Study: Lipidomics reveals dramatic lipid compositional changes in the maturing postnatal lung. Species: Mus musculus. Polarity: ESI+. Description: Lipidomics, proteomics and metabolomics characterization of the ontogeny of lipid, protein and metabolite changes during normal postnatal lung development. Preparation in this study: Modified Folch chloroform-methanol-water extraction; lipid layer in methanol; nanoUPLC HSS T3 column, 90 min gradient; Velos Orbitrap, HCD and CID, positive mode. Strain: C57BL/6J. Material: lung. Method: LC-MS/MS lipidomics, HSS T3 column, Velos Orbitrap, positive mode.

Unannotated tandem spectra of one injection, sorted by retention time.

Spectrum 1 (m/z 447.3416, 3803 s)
'85.1042' '193'
'99.0574' '150'
'141.0889' '769'
'149.0091' '53'
'289.0512' '1000'
'307.1476' '284'
'430.9267' '72'

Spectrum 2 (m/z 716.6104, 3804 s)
'183.9836' '37'
'341.2324' '94'
'369.2965' '100'
'387.2293' '57'
'395.3119' '163'
'415.2550' '31'
'526.4315' '37'
'575.5131' '152'
'599.4563' '55'
'600.4949' '414'
'618.5636' '33'
'681.5942' '140'
'698.5392' '168'
'699.5684' '1000'

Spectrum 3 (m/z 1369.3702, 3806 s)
'281.1230' '58'
'355.2814' '291'
'428.9715' '157'
'430.9129' '78'
'445.0224' '63'
'447.1949' '56'
'764.4377' '79'
'782.6819' '123'
'790.7050' '135'
'805.4438' '84'
'821.6016' '116'
'847.4729' '164'
'1308.1641' '36'
'1311.0092' '105'
'1317.4133' '41'
'1335.0896' '1000'
'1352.5483' '77'

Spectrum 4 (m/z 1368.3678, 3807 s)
'281.0492' '37'
'355.2329' '152'
'359.1952' '92'
'429.1041' '122'
'429.7411' '125'
'463.1874' '40'
'503.2054' '150'
'518.4749' '31'
'593.4980' '77'
'669.7884' '83'
'829.6571' '57'
'1135.2184' '108'
'1226.9965' '57'
'1243.7795' '119'
'1309.9921' '92'
'1332.4955' '145'
'1333.2367' '1000'
'1350.0850' '44'
'1351.7076' '84'

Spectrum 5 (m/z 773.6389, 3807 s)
'124.9989' '30'
'184.0717' '1000'
'185.0753' '54'
'264.2664' '200'
'392.3857' '67'
'614.6180' '294'
'632.6287' '111'

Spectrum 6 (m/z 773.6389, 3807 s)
'184.0318' '113'
'632.6641' '1000'
'755.6608' '256'

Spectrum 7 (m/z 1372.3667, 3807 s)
'356.0899' '147'
'357.0462' '547'
'358.0807' '193'
'372.1039' '61'
'375.1462' '128'
'431.1637' '268'
'433.2751' '134'
'504.7888' '182'
'506.2811' '62'
'516.2969' '71'
'691.3115' '242'
'1005.9476' '79'
'1258.5660' '212'
'1312.2529' '255'
'1319.9185' '94'
'1337.3207' '1000'
'1355.0942' '402'

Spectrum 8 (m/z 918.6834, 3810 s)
'184.0639' '221'
'547.5010' '90'
'551.5095' '86'
'554.4512' '85'
'604.5444' '168'
'606.4581' '130'
'619.2817' '123'
'620.3602' '128'
'621.5773' '79'
'637.5292' '100'
'638.6497' '162'
'733.6478' '1000'
'735.6555' '343'
'825.7761' '140'
'836.7561' '233'
'853.7415' '123'
'857.6582' '90'
'858.7050' '357'
'859.6393' '159'
'883.5288' '329'
'900.6373' '454'
'901.7288' '141'

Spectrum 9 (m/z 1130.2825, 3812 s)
'250.9929' '99'
'266.9675' '162'
'281.0050' '317'
'324.8956' '133'
'326.9601' '59'
'340.9670' '566'
'355.0293' '1000'
'371.0396' '948'
'415.1204' '37'
'429.0303' '658'
'445.0556' '778'
'498.3656' '36'
'503.1936' '233'
'519.0652' '292'
'593.1558' '51'

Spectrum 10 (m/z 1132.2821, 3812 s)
'267.0136' '243'
'281.0402' '288'
'324.9959' '166'
'341.0865' '401'
'341.9524' '232'
'342.9623' '218'
'355.0032' '1000'
'356.0585' '520'
'357.0098' '309'
'371.0152' '795'
'372.0566' '526'
'373.0717' '334'
'429.1041' '637'
'430.0859' '263'
'431.0325' '275'
'445.1236' '635'
'446.1554' '429'
'447.0988' '404'
'503.1471' '157'
'519.3107' '138'
'520.1943' '163'
'521.2008' '208'

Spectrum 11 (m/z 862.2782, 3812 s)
'206.9812' '108'
'236.9809' '1000'
'281.0385' '38'
'311.0219' '149'
'355.0312' '103'
'371.0545' '112'
'385.1081' '53'
'429.1055' '51'
'445.0601' '73'
'459.0883' '75'
'533.1715' '47'
'607.1100' '56'
'681.2759' '36'
'721.6234' '31'
'802.5868' '66'
'803.6292' '63'

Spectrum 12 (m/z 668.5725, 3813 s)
'369.2602' '468'
'370.3276' '49'
'371.3976' '31'
'381.2744' '146'
'383.2892' '279'
'395.3253' '1000'
'397.2956' '202'
'409.3036' '414'
'423.3529' '79'
'549.5031' '347'
'563.5022' '951'
'577.5034' '242'
'591.5596' '60'
'633.5198' '118'
'650.7512' '101'
'651.5878' '246'

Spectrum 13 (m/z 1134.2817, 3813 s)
'267.0283' '319'
'281.0316' '301'
'325.0667' '212'
'340.9896' '416'
'341.9983' '201'
'342.9620' '293'
'355.0185' '816'
'355.9785' '551'
'356.9858' '1000'
'358.0204' '269'
'371.0998' '708'
'372.0025' '674'
'373.0408' '569'
'429.1084' '251'
'430.0666' '451'
'431.0027' '545'
'432.1230' '223'
'445.1047' '440'
'446.0365' '525'
'447.0326' '849'
'449.1026' '229'
'521.1121' '290'

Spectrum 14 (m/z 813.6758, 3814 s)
'184.0131' '1000'
'185.0012' '132'
'652.6867' '156'
'673.6190' '72'
'796.7894' '208'

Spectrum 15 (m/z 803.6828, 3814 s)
'184.0059' '1000'
'184.9869' '262'
'185.9686' '104'
'662.6807' '45'
'785.6652' '272'

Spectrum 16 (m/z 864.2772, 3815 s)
'192.0028' '56'
'237.0826' '1000'
'238.1282' '562'
'266.9698' '182'
'268.0988' '62'
'313.1329' '143'
'315.1550' '83'
'341.3077' '55'
'342.2020' '116'
'372.2151' '103'
'430.1349' '80'
'519.2876' '84'
'520.5962' '56'
'533.1921' '128'
'534.3656' '80'
'609.3640' '166'
'683.3169' '298'
'724.0464' '97'
'801.7435' '90'
'805.6091' '459'
'822.3041' '49'
'831.5121' '64'

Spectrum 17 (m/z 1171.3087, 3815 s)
'374.2922' '107'
'522.4453' '203'
'523.4091' '356'
'549.4691' '215'
'550.4399' '131'
'614.6205' '184'
'626.6269' '77'
'698.5181' '153'
'855.6396' '231'
'856.7285' '205'
'920.5911' '37'
'943.7168' '189'
'1064.6245' '137'
'1108.9860' '158'
'1112.8175' '319'
'1113.8716' '1000'
'1155.1584' '98'

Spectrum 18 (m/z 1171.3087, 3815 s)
'512.2054' '231'
'519.4349' '459'
'535.6263' '358'
'544.4785' '456'
'548.3862' '541'
'561.4092' '332'
'565.3958' '550'
'569.3905' '863'
'597.5740' '430'
'623.6677' '238'
'634.7172' '478'
'649.7266' '244'
'742.4126' '508'
'828.8958' '323'
'856.6846' '806'
'867.7467' '790'
'937.6539' '412'
'952.8993' '237'
'956.4851' '550'
'1082.2788' '408'
'1113.0474' '334'
'1153.0996' '1000'

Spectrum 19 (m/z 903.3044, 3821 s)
'184.1128' '106'
'761.7159' '454'
'762.6392' '1000'
'843.6814' '87'
'859.6215' '44'
'884.7694' '62'
'885.7731' '89'

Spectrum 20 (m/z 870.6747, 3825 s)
'184.0157' '1000'
'185.0022' '217'
'186.0692' '99'
'685.6951' '283'
'811.5728' '67'
'852.8018' '59'

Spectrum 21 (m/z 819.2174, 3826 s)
'183.9821' '1000'
'184.9856' '266'
'185.9959' '124'
'221.0954' '34'
'266.9190' '72'
'268.0000' '31'
'280.9728' '193'
'281.9246' '102'
'340.9952' '66'
'354.9997' '713'
'356.0025' '626'
'428.9821' '80'
'430.0706' '81'
'503.0895' '95'
'504.0614' '123'
'578.1301' '42'
'633.7100' '38'
'759.6373' '59'
'789.5066' '44'
'800.6896' '47'

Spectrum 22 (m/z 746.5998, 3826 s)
'183.9697' '1000'
'364.2210' '303'
'378.2431' '62'
'383.2994' '104'
'432.3093' '97'
'605.4941' '503'
'668.5449' '89'
'728.5939' '102'
'729.6384' '32'

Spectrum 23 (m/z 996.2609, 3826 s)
'206.9583' '39'
'237.0104' '1000'
'266.9380' '33'
'281.0939' '49'
'311.0269' '159'
'341.0426' '38'
'355.0076' '131'
'371.1078' '105'
'385.1122' '48'
'429.1458' '115'
'445.0445' '69'
'459.0552' '75'
'503.1286' '61'
'533.0883' '50'
'607.1985' '60'
'681.1713' '56'

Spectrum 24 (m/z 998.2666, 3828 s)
'223.0624' '66'
'225.0399' '33'
'237.0771' '1000'
'238.0773' '236'
'239.0737' '211'
'311.0936' '49'

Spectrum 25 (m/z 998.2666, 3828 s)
'206.9205' '53'
'237.0095' '1000'
'237.9580' '227'
'238.9561' '214'
'311.0836' '109'
'312.9595' '54'
'340.9996' '87'
'342.1191' '41'
'355.1021' '116'
'356.1439' '44'
'357.0535' '46'
'371.0328' '48'
'372.1862' '43'
'429.0592' '77'
'431.0862' '63'
'445.1521' '62'
'459.1242' '62'
'503.4364' '50'
'505.0922' '49'
'607.1878' '53'
'609.2911' '50'
'966.3502' '37'

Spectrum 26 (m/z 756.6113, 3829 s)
'293.1938' '76'
'311.2070' '129'
'411.3215' '1000'
'483.3515' '141'
'623.5234' '152'
'697.4838' '109'
'739.6143' '225'

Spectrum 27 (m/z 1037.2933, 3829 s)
'237.1495' '336'
'355.0818' '269'
'403.4403' '246'
'414.1011' '569'
'428.0728' '458'
'429.5017' '358'
'439.3900' '225'
'462.3609' '215'
'475.0641' '615'
'502.2865' '215'
'628.6029' '397'
'711.6265' '316'
'798.0621' '272'
'809.8842' '259'
'938.8851' '310'
'943.7158' '288'
'974.9243' '321'
'978.2971' '320'
'989.1229' '544'
'1003.7003' '342'
'1019.9855' '1000'
'1020.8295' '748'

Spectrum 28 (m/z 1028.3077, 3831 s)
'184.0708' '31'
'223.0621' '78'
'237.0773' '1000'
'238.0779' '216'
'239.0733' '161'
'311.0949' '56'

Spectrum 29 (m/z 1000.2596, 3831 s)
'98.9310' '54'
'132.0387' '48'
'140.9693' '47'
'184.0704' '95'
'230.2229' '49'
'237.0773' '1000'
'238.0784' '430'
'239.0735' '421'
'252.7537' '51'
'467.0705' '52'
'468.7253' '50'
'495.9857' '55'
'497.3065' '48'
'521.6423' '56'
'558.0180' '58'
'577.0958' '57'
'733.7347' '56'
'750.3941' '59'
'779.4992' '53'
'954.3223' '50'

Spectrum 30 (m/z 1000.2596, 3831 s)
'236.9643' '1000'
'237.9568' '937'
'239.0501' '732'
'239.9905' '233'
'269.0117' '96'
'311.1320' '262'
'312.0336' '233'
'313.0717' '166'
'355.0997' '129'
'356.1130' '92'
'357.1332' '201'
'358.9766' '95'
'371.1553' '115'
'386.2429' '112'
'429.0923' '97'
'430.1111' '111'
'431.1151' '112'
'444.8517' '106'
'447.1847' '107'
'459.8018' '160'
'816.7871' '192'
'817.7817' '104'
